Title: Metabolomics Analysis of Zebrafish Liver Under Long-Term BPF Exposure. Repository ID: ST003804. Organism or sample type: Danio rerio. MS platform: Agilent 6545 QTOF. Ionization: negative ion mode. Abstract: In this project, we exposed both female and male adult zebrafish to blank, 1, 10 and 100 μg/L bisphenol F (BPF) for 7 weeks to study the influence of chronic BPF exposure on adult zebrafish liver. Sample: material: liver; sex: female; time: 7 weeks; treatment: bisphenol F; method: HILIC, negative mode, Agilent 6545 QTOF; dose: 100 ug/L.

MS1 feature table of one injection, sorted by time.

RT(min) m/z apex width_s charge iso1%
3.99 125.9 3.3e2 21 - -
4.01 87.0 2.4e2 6 - -
4.08 966.0 2.6e2 7 - -
4.18 470.2 3.8e2 6 - -
4.18 188.1 3.6e2 6 - -
4.23 560.9 3.3e2 96 - -
4.24 89.0 2.8e2 10 - -
4.26 256.1 4.0e2 18 - -
4.33 157.1 3.6e2 8 - -
4.34 141.0 3.3e2 21 - -
4.34 136.0 2.8e2 5 - -
4.38 97.0 2.8e2 5 - -
4.39 301.0 3.9e2 19 - -
4.39 315.0 3.3e2 12 - -
4.39 966.0 2.5e2 7 - -
4.42 194.9 3.4e2 7 - -
4.44 325.0 2.7e2 6 - -
4.49 251.0 3.5e2 6 - -
4.54 115.1 3.7e2 11 - -
4.57 157.1 3.8e2 23 - -
4.57 149.0 3.7e2 5 - -
4.57 101.0 3.5e2 40 - -
4.61 75.0 3.2e2 18 - -
4.66 169.9 4.0e2 8 - -
4.66 330.9 4.0e2 6 - -
4.67 102.1 3.3e2 10 - -
4.72 167.9 4.0e2 9 - -
4.74 237.1 3.4e2 17 - -
4.74 88.0 3.4e2 8 - -
4.74 169.1 3.3e2 8 - -
4.76 152.0 3.9e2 4 - -
4.81 187.0 3.0e2 7 - -
4.84 248.1 3.8e2 7 - -
4.84 232.9 3.7e2 11 - -
4.84 258.9 2.9e2 9 - -
4.86 133.0 3.4e2 4 - -
4.86 288.9 3.0e2 8 - -
4.87 111.0 3.9e2 10 - -
4.87 136.9 3.5e2 5 - -
4.87 199.8 3.3e2 6 - -
4.87 189.0 3.2e2 11 - -
4.89 293.2 3.7e2 40 - -
4.92 111.0 3.1e2 5 - -
4.97 157.1 3.6e2 11 - -
5.04 140.1 3.6e2 23 - -
5.04 81.0 3.2e2 11 - -
5.04 101.1 2.7e2 8 - -
5.07 189.0 2.7e2 13 - -
5.09 143.1 3.9e2 21 - -
5.10 237.1 3.4e2 25 - -
5.12 169.1 2.7e2 20 - -
5.17 560.9 4.0e2 92 - -
5.17 232.9 3.1e2 7 - -
5.19 175.0 3.4e2 6 - -
5.19 185.0 3.3e2 6 - -
5.19 85.0 2.7e2 10 - -
5.20 190.0 2.7e2 4 - -
5.24 87.0 3.3e2 37 - -
5.24 105.9 2.8e2 22 - -
5.27 116.0 3.9e2 9 - -
5.29 157.1 3.9e2 23 - -
5.29 250.1 3.0e2 5 - -
5.32 101.1 3.4e2 8 - -
5.32 317.0 3.3e2 7 - -
5.32 315.1 3.3e2 7 - -
5.32 236.1 2.9e2 7 - -
5.32 372.1 2.9e2 4 - -
5.35 191.1 3.9e2 7 - -
5.37 303.0 3.9e2 10 - -
5.37 187.1 3.2e2 4 - -
5.39 123.9 3.3e2 19 - -
5.40 97.0 4.0e2 53 - -
5.40 157.1 3.1e2 4 - -
5.42 149.0 3.5e2 6 - -
5.45 402.0 3.3e2 9 - -
5.50 145.1 3.5e2 12 - -
5.59 121.0 3.3e2 52 - -
5.60 210.0 3.5e2 5 - -
5.64 157.1 3.2e2 15 - -
5.65 376.1 2.6e2 4 - -
5.67 360.1 3.8e2 11 - -
5.68 117.0 3.2e2 18 - -
5.68 173.0 3.0e2 7 - -
5.70 105.9 2.9e2 8 - -
5.72 311.2 3.5e2 12 - -
5.72 90.0 3.1e2 12 - -
5.73 225.1 4.0e2 27 - -
5.73 111.0 3.2e2 10 - -
5.73 120.0 2.9e2 10 - -
5.75 293.2 3.9e2 12 - -
5.75 169.1 2.7e2 6 - -
5.77 353.1 3.9e2 12 - -
5.77 201.0 3.8e2 17 - -
5.77 237.1 3.5e2 16 - -
5.77 141.0 2.9e2 16 - -
5.78 229.0 3.8e2 11 - -
5.80 157.1 3.8e2 16 - -
5.82 215.1 3.8e2 20 - -
5.82 345.1 3.0e2 4 - -
5.83 105.9 2.5e2 7 - -
5.87 143.1 4.0e2 37 - -
5.87 172.0 3.5e2 4 - -
5.93 341.1 3.0e2 4 - -
5.98 74.0 3.9e2 6 - -
6.05 755.1 2.5e2 5 - -
6.07 111.9 3.3e2 5 - -
6.08 626.1 3.2e2 5 - -
6.10 999.1 3.3e2 10 - -
6.12 97.0 3.0e2 13 - -
6.17 256.1 2.9e2 4 - -
6.25 108.0 3.5e2 4 - -
6.27 157.1 3.3e2 8 - -
6.33 97.0 3.4e2 17 - -
6.33 293.2 2.6e2 8 - -
6.35 105.9 3.1e2 18 - -
6.36 157.1 3.7e2 14 - -
6.36 121.0 2.3e2 9 - -
6.38 167.0 3.3e2 8 - -
6.43 101.1 3.7e2 19 - -
6.45 481.2 4.0e2 7 - -
6.46 337.1 2.8e2 10 - -
6.48 299.1 3.2e2 4 - -
6.50 105.9 3.3e2 6 - -
6.56 87.0 3.2e2 13 - -
6.63 221.1 3.5e2 7 - -
6.85 143.1 3.2e2 16 - -
6.86 101.0 3.7e2 11 - -
6.86 556.2 3.5e2 4 - -
6.86 83.0 3.2e2 13 - -
6.98 560.9 3.5e2 11 - -
7.06 115.1 3.1e2 14 - -
7.08 143.1 3.3e2 33 - -
7.09 157.1 3.0e2 26 - -
7.13 560.9 3.0e2 7 - -
7.16 77.0 3.7e2 21 - -
7.16 96.0 3.4e2 17 - -
7.18 166.1 3.9e2 20 - -
7.18 105.9 3.7e2 33 - -
7.18 83.0 3.6e2 11 - -
7.18 81.0 3.5e2 75 - -
7.21 270.0 3.5e2 7 - -
7.23 194.9 3.7e2 8 - -
7.23 827.2 3.6e2 4 - -
7.29 101.1 2.6e2 9 - -
7.31 302.5 2.3e2 5 - -
7.43 613.1 3.4e2 5 - -
7.46 549.2 4.0e2 15 - -
7.48 399.0 3.9e2 5 - -
7.49 229.0 3.8e2 13 - -
7.51 699.1 3.6e2 5 - -
7.51 166.1 3.1e2 14 - -
7.58 176.9 3.1e2 6 - -
7.58 560.9 3.0e2 17 - -
7.58 143.1 2.9e2 11 - -
7.61 157.1 3.3e2 15 - -
7.67 77.0 3.3e2 12 - -
7.79 147.0 2.4e2 6 - -
7.86 115.1 3.4e2 41 - -
7.89 143.1 2.8e2 9 - -
7.92 81.0 3.3e2 17 - -
7.97 163.0 3.6e2 32 - -
8.29 115.1 3.8e2 65 - -
8.29 176.9 2.9e2 4 - -
8.32 372.0 3.8e2 6 - -
8.35 185.0 3.4e2 6 - -
8.35 245.0 3.3e2 7 - -
8.37 157.1 3.0e2 20 - -
8.49 293.2 3.5e2 7 - -
8.50 175.0 3.1e2 15 - -
8.55 166.1 3.1e2 24 - -
8.57 305.6 3.5e2 7 - -
8.62 96.0 3.5e2 55 - -
8.67 293.2 3.1e2 11 - -
8.75 143.1 3.1e2 20 - -
9.02 436.8 3.8e2 4 - -
9.08 358.8 4.0e2 6 - -
9.10 342.8 3.5e2 4 - -
9.13 184.9 4.0e2 7 - -
9.15 185.0 3.6e2 4 - -
9.38 97.0 2.8e2 8 - -
9.47 302.1 3.0e2 5 - -
9.47 143.1 2.6e2 16 - -
9.78 293.2 2.7e2 17 - -
9.81 97.0 2.9e2 10 - -
9.83 115.1 4.0e2 28 - -
9.83 143.1 2.6e2 19 - -
9.86 157.1 2.6e2 10 - -
9.90 133.0 2.7e2 9 - -
10.00 560.9 3.1e2 12 - -
10.03 97.0 3.0e2 9 - -
10.15 238.9 3.5e2 7 - -
10.16 81.0 2.7e2 7 - -
10.31 154.9 3.6e2 19 - -
10.33 293.2 3.0e2 33 - -
10.41 115.1 3.5e2 7 - -
10.51 560.9 3.2e2 20 - -
10.56 143.1 2.7e2 6 - -
10.58 293.2 3.0e2 38 - -
10.58 97.0 2.7e2 8 - -
10.79 107.9 2.9e2 10 - -
10.79 560.9 2.7e2 30 - -
10.82 97.0 3.7e2 16 - -
10.91 115.1 2.9e2 11 - -
11.36 115.1 3.1e2 14 - -
11.44 293.2 3.0e2 14 - -
11.67 293.2 2.7e2 18 - -
11.69 96.0 3.3e2 23 - -
11.72 115.1 3.0e2 9 - -
11.74 250.0 2.9e2 22 - -
11.75 560.9 2.4e2 5 - -
12.05 194.9 2.6e2 5 - -
12.10 96.0 3.9e2 14 - -
12.10 116.9 2.7e2 6 - -
12.18 115.1 2.7e2 7 - -
12.30 77.0 3.0e2 5 - -
12.32 143.1 2.9e2 13 - -
12.37 96.0 3.1e2 10 - -
12.38 89.0 2.7e2 12 - -
12.43 250.0 2.8e2 16 - -
12.43 77.0 2.5e2 4 - -
12.50 293.2 2.6e2 7 - -
12.53 123.9 2.9e2 6 - -
12.58 133.0 3.0e2 16 - -
12.60 194.9 2.8e2 19 - -
12.63 89.0 2.9e2 22 - -
12.70 115.1 3.0e2 13 - -
12.80 96.0 2.6e2 9 - -
12.98 293.2 3.0e2 13 - -
13.00 89.0 2.5e2 19 - -
13.10 173.0 2.6e2 12 - -
13.41 133.0 2.7e2 6 - -
13.64 77.0 2.7e2 7 - -
13.69 283.3 3.6e2 121 - -
13.71 133.0 3.2e2 15 - -
13.81 115.1 3.4e2 8 - -
13.89 89.0 3.0e2 11 - -
13.94 234.9 2.8e2 9 - -
14.51 283.3 3.0e2 36 - -
14.89 293.2 2.5e2 8 - -
14.92 77.0 2.9e2 8 - -
14.95 123.9 3.2e2 29 - -
15.45 283.3 3.0e2 12 - -
15.58 123.9 3.1e2 27 - -
15.96 96.0 3.9e2 6 - -
15.98 293.2 4.0e2 13 - -
16.01 77.0 3.7e2 19 - -
16.08 325.0 3.8e2 15 - -
16.10 183.0 4.0e2 29 - -
16.15 265.0 3.0e2 11 - -
16.25 196.0 3.3e2 50 - -
16.28 491.0 2.9e2 28 - -
16.30 281.0 3.3e2 31 - -
16.97 95.0 2.7e2 9 - -
17.18 325.0 3.3e2 41 - -
17.48 85.0 2.9e2 13 - -
17.58 325.0 3.3e2 21 - -
17.83 491.0 3.2e2 49 - -
17.83 415.0 2.6e2 11 - -
18.12 129.0 3.2e2 6 - -
18.15 95.0 3.3e2 12 - -
18.18 265.0 2.7e2 6 - -
18.33 325.0 2.7e2 20 - -
18.40 129.0 3.0e2 8 - -
18.42 85.0 3.1e2 12 - -
18.50 95.0 3.3e2 10 - -
18.60 183.0 2.3e2 12 - -
18.80 246.0 3.6e2 60 - -
18.80 495.0 2.8e2 9 - -
18.87 129.0 3.6e2 21 - -
18.88 85.0 3.7e2 36 - -
18.95 95.0 3.5e2 28 - -
19.05 325.0 3.1e2 19 - -
19.60 491.0 3.7e2 226 - -
19.63 325.0 3.3e2 41 - -
19.67 183.0 3.6e2 28 - -
19.75 129.0 3.3e2 18 - -
19.77 95.0 2.9e2 15 - -
19.82 495.0 2.8e2 8 - -
19.93 957.0 2.7e2 14 - -
20.04 85.0 3.7e2 59 - -
20.24 325.0 3.1e2 17 - -
20.27 246.0 3.3e2 26 - -
20.27 129.0 3.3e2 21 - -
20.37 95.0 3.2e2 12 - -
20.42 325.0 2.6e2 20 - -
20.47 183.0 2.7e2 24 - -
20.65 957.0 2.9e2 25 - -
20.72 95.0 2.9e2 27 - -
20.79 196.0 3.3e2 31 - -
20.84 246.0 3.1e2 12 - -
21.00 183.0 3.2e2 9 - -
21.15 85.0 3.4e2 26 - -
21.22 495.0 3.2e2 22 - -
21.32 183.0 2.9e2 21 - -
21.32 95.0 2.9e2 9 - -
21.47 129.0 2.9e2 26 - -
21.74 85.0 3.9e2 25 - -
21.82 325.0 2.7e2 7 - -
21.87 491.0 3.6e2 80 - -
21.97 183.0 3.3e2 16 - -
21.97 129.0 3.3e2 15 - -
21.99 246.0 3.4e2 31 - -
22.02 265.0 2.5e2 11 - -
22.09 325.0 3.2e2 32 - -
22.12 85.0 3.3e2 21 - -
22.25 196.0 3.2e2 28 - -
22.29 129.0 3.2e2 37 - -
22.39 495.0 3.0e2 12 - -
22.67 85.0 2.8e2 18 - -
22.75 246.0 3.2e2 32 - -
22.77 196.0 2.8e2 15 - -
22.80 495.0 2.5e2 5 - -
22.97 95.0 3.3e2 16 - -
23.02 196.0 3.4e2 14 - -
23.02 129.0 3.1e2 11 - -
23.21 495.0 2.7e2 7 - -
23.26 196.0 3.4e2 24 - -
23.32 85.0 3.1e2 37 - -
23.32 325.0 3.1e2 15 - -
23.39 95.0 3.2e2 32 - -
23.49 495.0 2.5e2 7 - -
23.52 129.0 3.1e2 18 - -
23.52 183.0 3.0e2 7 - -
23.87 129.0 3.5e2 8 - -
